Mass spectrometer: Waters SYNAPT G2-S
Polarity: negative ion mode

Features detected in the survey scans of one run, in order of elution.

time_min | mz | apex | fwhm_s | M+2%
8.97 | 309.153 | 1.7e3 | 18 | -
8.97 | 481.255 | 1.7e3 | 7 | -
8.97 | 387.217 | 1.4e3 | 23 | -
8.97 | 205.160 | 1.2e3 | 10 | -
8.97 | 379.211 | 1.1e3 | 30 | -
8.97 | 469.295 | 1.1e3 | 11 | -
8.97 | 335.185 | 1.0e3 | 8 | -
8.97 | 311.222 | 7.4e2 | 13 | -
8.97 | 337.204 | 7.2e2 | 9 | -
8.97 | 333.152 | 6.9e2 | 8 | -
8.97 | 737.495 | 6.2e2 | 9 | -
8.97 | 258.085 | 5.6e2 | 39 | -
8.97 | 300.809 | 5.5e2 | 19 | -
8.97 | 523.307 | 4.4e2 | 5 | -
8.97 | 351.220 | 4.3e2 | 69 | -
8.97 | 339.198 | 4.0e2 | 12 | -
9.00 | 471.310 | 4.1e3 | 5 | -
9.00 | 525.317 | 3.6e3 | 4 | -
9.00 | 429.190 | 8.6e2 | 8 | -
9.00 | 381.173 | 8.1e2 | 7 | -
9.00 | 515.282 | 5.5e2 | 21 | -
9.00 | 542.279 | 5.1e2 | 12 | -
9.00 | 546.278 | 4.9e2 | 12 | -
9.02 | 117.929 | 2.8e3 | 67 | -
9.02 | 437.070 | 1.2e3 | 13 | -
9.02 | 583.285 | 1.1e3 | 8 | 20
9.02 | 612.330 | 1.1e3 | 15 | -
9.02 | 255.196 | 1.1e3 | 3 | -
9.02 | 721.226 | 7.2e2 | 8 | -
9.02 | 380.258 | 4.2e2 | 15 | -
9.03 | 441.300 | 3.1e3 | 4 | -
9.03 | 689.289 | 2.6e3 | 8 | -
9.03 | 662.327 | 1.4e3 | 11 | -
9.03 | 256.846 | 1.4e3 | 25 | -
9.03 | 761.219 | 1.1e3 | 6 | -
9.03 | 553.275 | 1.0e3 | 3 | -
9.03 | 114.934 | 8.8e2 | 49 | -
9.03 | 397.077 | 6.8e2 | 12 | -
9.03 | 900.409 | 6.3e2 | 15 | -
9.03 | 366.200 | 4.2e2 | 10 | -
9.05 | 645.362 | 2.7e3 | 4 | -
9.05 | 623.258 | 1.9e3 | 8 | -
9.05 | 545.318 | 1.6e3 | 3 | -
9.05 | 713.349 | 1.1e3 | 8 | -
9.05 | 427.234 | 6.7e2 | 7 | -
9.07 | 581.238 | 2.3e3 | 5 | -
9.07 | 564.329 | 2.0e3 | 8 | -
9.07 | 393.294 | 1.8e3 | 9 | -
9.07 | 575.257 | 1.3e3 | 6 | -
9.07 | 118.927 | 7.6e2 | 45 | -
9.07 | 602.327 | 5.0e2 | 14 | -
9.07 | 798.151 | 4.5e2 | 4 | -
9.07 | 637.452 | 4.2e2 | 7 | -
9.07 | 636.258 | 4.1e2 | 26 | -
9.08 | 690.172 | 2.9e3 | 5 | 15
9.08 | 531.271 | 2.7e3 | 10 | -
9.08 | 313.238 | 2.3e3 | 4 | -
9.08 | 519.274 | 2.2e3 | 77 | -
9.08 | 726.222 | 1.6e3 | 5 | -
9.08 | 730.165 | 1.6e3 | 5 | -
9.08 | 607.195 | 9.7e2 | 13 | -
9.08 | 542.247 | 9.2e2 | 6 | -
9.08 | 647.187 | 8.8e2 | 8 | -
9.08 | 794.207 | 8.2e2 | 4 | -
9.08 | 536.297 | 8.0e2 | 4 | -
9.08 | 635.437 | 7.2e2 | 56 | -
9.08 | 1159.516 | 7.2e2 | 3 | -
9.08 | 606.191 | 5.7e2 | 8 | -
9.08 | 695.189 | 5.6e2 | 8 | -
9.08 | 363.160 | 5.0e2 | 5 | -
9.08 | 459.147 | 4.9e2 | 39 | -
9.08 | 700.245 | 4.9e2 | 14 | -
9.08 | 624.309 | 4.8e2 | 13 | -
9.08 | 483.240 | 4.5e2 | 11 | -
9.08 | 652.216 | 4.3e2 | 5 | -
9.10 | 520.267 | 4.0e3 | 8 | -
9.10 | 624.202 | 1.5e3 | 5 | -
9.10 | 152.996 | 1.4e3 | 8 | -
9.10 | 1135.519 | 6.2e2 | 4 | -
9.10 | 533.284 | 6.0e2 | 6 | -
9.10 | 770.207 | 4.5e2 | 8 | -
9.10 | 478.235 | 4.3e2 | 11 | -
9.12 | 644.190 | 3.7e3 | 7 | 32
9.12 | 634.235 | 2.9e3 | 5 | -
9.12 | 666.173 | 1.6e3 | 7 | -
9.12 | 612.327 | 1.3e3 | 18 | -
9.12 | 702.221 | 1.3e3 | 10 | -
9.12 | 706.165 | 1.3e3 | 9 | -
9.12 | 630.302 | 1.0e3 | 6 | -
9.12 | 552.271 | 8.4e2 | 8 | -
9.12 | 319.193 | 7.2e2 | 15 | -
9.12 | 622.185 | 6.5e2 | 4 | -
9.12 | 377.161 | 4.2e2 | 6 | -
9.14 | 452.276 | 1.4e3 | 7 | -
9.14 | 519.776 | 1.3e3 | 31 | -
9.14 | 485.326 | 1.2e3 | 4 | -
9.14 | 512.266 | 1.0e3 | 51 | -
9.14 | 760.241 | 6.2e2 | 8 | -
9.14 | 499.311 | 5.5e2 | 12 | -
9.14 | 280.115 | 5.0e2 | 34 | -
